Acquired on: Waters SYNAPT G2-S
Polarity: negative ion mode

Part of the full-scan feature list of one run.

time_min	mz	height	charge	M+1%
13.97	486.828	1.7e2	-	-
13.97	151.897	1.6e2	-	-
13.97	397.819	1.5e2	-	-
14.05	543.822	4.3e2	-	-
14.05	184.879	2.5e2	-	-
14.05	272.876	2.4e2	-	-
14.05	692.786	1.7e2	-	-
14.05	395.861	1.7e2	-	-
14.05	514.787	1.2e2	-	-
14.11	488.826	1.1e3	-	-
14.11	291.883	7.8e2	-	-
14.11	443.826	3.8e2	-	-
14.11	426.800	3.5e2	-	-
14.11	357.871	3.4e2	-	-
14.11	591.717	2.6e2	-	-
14.11	425.818	2.5e2	-	-
14.11	330.879	2.4e2	-	-
14.11	245.868	2.2e2	-	-
14.11	414.829	2.0e2	-	-
14.11	659.702	1.7e2	-	-
14.11	673.738	1.6e2	-	-
14.11	393.782	1.4e2	-	-
14.11	358.823	1.3e2	-	-
14.19	576.756	3.1e2	-	-
14.19	229.912	2.4e2	-	-
14.19	529.787	2.3e2	-	-
14.19	449.822	1.4e2	-	-
14.19	267.897	1.3e2	-	-
14.24	146.931	3.0e2	-	-
14.24	423.813	2.9e2	-	-
14.24	245.873	2.5e2	-	-
14.24	241.898	2.4e2	-	-
14.30	443.862	5.5e2	-	-
14.30	152.921	3.5e2	-	-
14.30	422.842	1.7e2	-	-
14.38	699.695	2.3e2	-	-
14.38	340.868	1.2e2	-	-
14.44	574.755	3.4e2	-	-
14.44	624.802	2.9e2	-	-
14.44	507.806	2.6e2	-	-
14.44	295.903	1.8e2	-	-
14.44	164.896	1.7e2	-	-
14.44	476.834	1.6e2	-	-
14.44	429.829	1.4e2	-	-
14.52	290.885	4.0e2	-	-
14.52	316.887	3.4e2	-	-
14.52	227.884	2.9e2	-	-
14.57	254.925	5.9e2	-	-
14.57	197.900	4.4e2	-	-
14.57	244.883	2.4e2	-	-
